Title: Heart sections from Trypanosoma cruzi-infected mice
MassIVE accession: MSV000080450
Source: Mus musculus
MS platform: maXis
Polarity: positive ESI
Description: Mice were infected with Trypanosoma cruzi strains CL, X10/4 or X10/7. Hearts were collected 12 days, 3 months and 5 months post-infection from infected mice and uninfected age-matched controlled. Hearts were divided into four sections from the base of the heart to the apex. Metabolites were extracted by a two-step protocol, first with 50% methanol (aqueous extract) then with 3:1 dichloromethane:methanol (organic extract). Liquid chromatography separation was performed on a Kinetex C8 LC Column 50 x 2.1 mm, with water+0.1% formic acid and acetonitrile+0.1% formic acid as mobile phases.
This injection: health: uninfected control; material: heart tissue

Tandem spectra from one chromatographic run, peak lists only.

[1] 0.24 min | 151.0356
105.0042 100
86.9930 90
128.0207 43
100.0246 40
82.0139 37
118.0364 27
123.0126 24
96.9879 22
110.0093 12
87.9937 10
88.9917 7
107.0009 6
146.0329 6
130.0143 6
97.9945 4
106.0053 4
124.9988 4
120.0341 4

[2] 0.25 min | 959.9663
959.9636 100
169.9854 34
201.9400 23
122.9231 21
185.9613 19
452.7271 18
389.0238 17
247.9350 17
489.9297 15
332.2709 14
203.9357 14
237.9720 13
306.9321 13
637.9617 12
90.9761 12
446.0090 11
581.9682 11
435.8986 11

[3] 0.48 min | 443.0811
307.0421 100
175.0026 42
185.9597 28
159.0276 19
180.9034 18
169.9906 17
196.8809 12
309.0477 12
308.0448 11
201.0190 9
191.0441 8
80.9328 8
163.9622 7
203.9323 7
94.9262 7
112.8940 7
146.0590 7
264.9808 7

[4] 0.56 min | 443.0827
307.0429 100
175.0014 36
185.9607 16
137.0458 15
308.0515 13
291.0694 13
316.9833 10
169.9866 10
148.0047 9
198.9888 9
263.9763 8
164.9404 8
175.1163 7
309.0424 6
263.0450 6
120.0884 6
138.0571 5
186.0069 5

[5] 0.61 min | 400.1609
137.0461 100
132.0776 24
90.0554 12
138.0480 4
110.0350 3
119.0319 3

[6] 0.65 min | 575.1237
307.0446 100
175.0056 17
137.0454 10
308.0411 9
185.9656 8
181.0086 5
309.0417 4
154.9469 4
295.0120 4
201.9400 4
386.9341 4
148.0478 3
88.0413 3
212.9858 3
110.0611 3
174.0453 3
196.0419 3
256.1108 3

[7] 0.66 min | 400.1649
137.0458 100
132.0774 29
90.0549 22
138.0472 5
110.0332 4
119.0352 3
94.0390 2

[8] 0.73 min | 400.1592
137.0459 100
132.0771 36
90.0552 25
138.0480 5
110.0360 3
185.1009 3
119.0374 3
125.0000 2
184.0748 2
94.0394 2
91.0589 2

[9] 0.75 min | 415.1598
137.0455 100
84.0441 10
130.0501 10
159.0270 6
313.0586 4
119.0372 3
120.0798 3
295.0555 3
84.0813 2
125.0024 2
130.0866 2
138.0479 2
213.0422 2

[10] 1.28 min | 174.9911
130.0650 100
84.9612 53
86.0057 37
158.0573 12
77.0046 10
144.0645 10
95.0712 10
150.9696 10
124.9874 10
134.9981 10
103.0519 9
107.9560 9
102.9722 8
111.0089 8
89.9640 8
131.0705 8
157.0753 8
74.9716 7

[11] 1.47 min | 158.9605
130.0651 100
90.9492 27
99.0438 16
129.0623 12
83.0467 11
144.0965 11
81.0717 10
100.1127 10
117.0576 10
128.9883 10
77.0397 10
121.0344 10
108.9580 10
128.0560 10
132.0104 9
131.0689 9
146.0547 9
103.0543 8

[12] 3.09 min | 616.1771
498.1495 100
557.1638 64
616.1775 49
497.1426 43
499.1530 35
558.1659 25
483.1258 14
496.1526 8
484.1313 6
500.1562 5
555.1683 4
559.1691 4
614.1799 3
482.1194 3
184.0736 3
495.1475 2
468.0991 2
469.1109 2

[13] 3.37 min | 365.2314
365.2281 100
93.0699 77
363.2173 69
131.0849 67
121.0641 58
91.0540 57
79.0540 47
117.0690 41
107.0484 38
85.0625 36
119.0852 32
115.0521 30
109.1000 28
129.0698 26
77.0379 24
101.0584 23
105.0461 22
81.0685 21

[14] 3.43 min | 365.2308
365.2277 100
91.0560 33
129.0681 31
131.0853 26
81.0731 26
85.0638 23
161.1028 23
107.0489 21
79.0545 19
239.1207 19
128.0639 18
225.1621 16
93.0714 16
117.0702 16
133.1025 16
131.0013 15
103.0525 15
347.2200 15

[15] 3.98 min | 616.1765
498.1486 100
557.1627 63
616.1761 59
497.1435 44
499.1494 32
558.1634 24
319.2233 14
483.1246 11
484.1332 8
317.2085 8
496.1537 7
555.1710 6
320.2558 6
614.1859 6
500.1566 5
559.1656 4
184.0785 4
89.0598 4

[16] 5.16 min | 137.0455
137.0482 100
120.0177 12
79.0515 10
96.0423 10
116.9731 9
110.0353 9
109.0107 9
77.0127 8
119.0280 8
76.9325 6

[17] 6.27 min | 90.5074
76.9303 100
88.0034 97
76.4964 66

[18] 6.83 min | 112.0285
97.0117 100
98.0076 70
93.0186 63
106.0152 61
90.9468 56
88.0219 38
88.0035 37
100.9434 27
89.0010 26
88.9527 24
84.0142 20
87.0049 18
102.0227 18
107.0129 18
99.0060 17
102.9558 16
89.9535 16
97.9693 14
